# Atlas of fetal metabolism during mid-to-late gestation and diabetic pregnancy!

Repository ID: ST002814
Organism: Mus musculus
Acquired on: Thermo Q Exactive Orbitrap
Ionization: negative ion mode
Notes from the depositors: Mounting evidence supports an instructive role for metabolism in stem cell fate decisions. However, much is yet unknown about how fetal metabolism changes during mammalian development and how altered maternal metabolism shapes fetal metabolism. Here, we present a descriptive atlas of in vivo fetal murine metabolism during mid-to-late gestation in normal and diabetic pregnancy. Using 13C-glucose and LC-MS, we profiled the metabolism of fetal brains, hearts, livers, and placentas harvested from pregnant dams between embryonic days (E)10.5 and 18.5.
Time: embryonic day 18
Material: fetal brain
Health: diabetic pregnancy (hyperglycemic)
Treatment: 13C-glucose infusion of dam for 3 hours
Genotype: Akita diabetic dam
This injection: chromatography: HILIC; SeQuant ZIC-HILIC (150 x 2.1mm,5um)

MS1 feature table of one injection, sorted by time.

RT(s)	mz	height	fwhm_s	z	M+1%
386	94.9761	1.4e4	31	-	-
389	437.0692	8.9e4	19	-	-
389	455.0797	6.7e4	16	-	-
389	197.0212	6.4e4	22	-	-
389	325.0405	6.2e4	25	-	-
389	227.1028	6.1e4	88	-	-
389	341.0370	6.1e4	19	-	-
389	153.0156	5.4e4	19	-	-
389	154.0166	5.2e4	19	-	-
389	347.0841	5.0e4	16	-	-
389	282.1191	4.2e4	32	-	-
389	279.0525	3.7e4	28	-	-
389	403.0275	3.5e4	13	-	-
389	389.0933	3.1e4	22	-	-
389	331.0529	2.9e4	16	-	-
389	157.0105	2.2e4	22	-	-
389	400.0906	2.0e4	13	-	-
389	161.0556	1.9e4	13	-	-
389	74.9924	1.8e4	85	-	-
389	398.0569	1.7e4	22	-	-
392	182.9353	1.1e5	79	-	-
392	357.0318	1.1e5	22	-	-
392	413.0707	1.0e5	19	-	-
392	267.0248	5.5e4	16	-	-
392	168.0173	4.4e4	29	-	-
392	166.9973	3.9e4	19	-	-
392	435.0535	3.6e4	16	-	-
392	379.0288	3.0e4	13	-	-
392	374.0583	2.9e4	19	-	-
392	166.0302	2.2e4	50	-	-
392	134.9599	1.7e4	35	-	-
395	307.0666	1.7e5	29	-	-
395	377.0580	1.4e5	25	-	-
395	205.0368	1.1e5	22	-	-
395	257.0773	6.1e4	22	-	-
395	165.0330	5.6e4	25	-	-
395	252.0548	3.8e4	32	-	-
395	182.9741	3.1e4	73	-	-
395	456.1304	2.7e4	13	-	-
395	125.0343	2.6e4	16	-	-
398	411.0817	1.0e5	19	-	-
398	254.8815	8.5e4	22	-	-
398	254.9327	6.7e4	25	-	-
398	140.9180	6.4e4	19	-	-
398	248.9446	6.2e4	13	-	-
398	142.9159	6.0e4	22	-	-
398	246.9467	6.0e4	16	-	-
398	252.9349	5.9e4	29	-	-
398	271.9595	5.9e4	25	-	-
398	333.0684	5.8e4	16	-	-
398	203.0525	5.1e4	13	-	-
398	196.0734	3.7e4	13	-	-
398	94.9917	3.5e4	13	-	-
398	353.0890	3.4e4	35	-	-
398	94.9691	3.1e4	57	-	-
401	80.9154	2.3e5	29	-	-
401	78.9175	2.0e5	29	-	-
401	320.0915	1.8e5	22	-	-
401	252.8835	8.4e4	22	-	-
401	269.9615	6.5e4	25	-	-
401	303.0014	5.0e4	16	-	-
401	239.0296	4.1e4	16	-	-
401	312.9078	3.7e4	13	-	-
401	239.1144	3.6e4	16	-	-
401	184.9893	3.1e4	25	-	-
401	184.9342	2.9e4	29	-	-
401	224.0120	2.7e4	13	-	-
401	379.0147	2.7e4	26	-	-
405	325.0940	1.8e5	22	-	-
405	92.9266	1.2e5	22	-	-
405	184.0808	9.9e4	25	-	-
405	269.0154	9.1e4	19	-	-
405	293.0542	8.8e4	19	-	-
405	267.0177	7.3e4	16	-	-
405	355.1046	6.7e4	16	-	-
405	357.0668	5.5e4	41	-	-
405	132.8665	5.4e4	44	-	-
405	317.1082	4.8e4	22	-	-
405	186.0874	4.6e4	25	-	-
405	306.0123	3.8e4	16	-	-
405	338.0618	3.7e4	13	-	-
405	331.1142	3.3e4	16	-	-
405	185.0845	2.9e4	13	-	-
405	246.9611	2.6e4	63	-	-
408	220.0575	1.8e5	19	-	-
408	285.0450	1.5e5	22	-	-
408	377.1560	1.4e5	16	-	-
408	174.0397	1.3e5	38	-	-
408	256.1129	1.3e5	22	-	-
408	381.0839	1.2e5	19	-	-
408	288.9924	1.2e5	19	-	-
408	290.9904	1.1e5	19	-	-
408	94.9237	1.0e5	19	-	-
408	370.1396	9.8e4	13	-	-
408	348.0866	9.5e4	22	-	-
408	363.0220	8.5e4	22	-	-
408	373.0981	8.4e4	19	-	-
408	286.9116	8.3e4	22	-	-
408	253.1028	8.3e4	19	-	-
408	222.0645	8.1e4	16	-	-
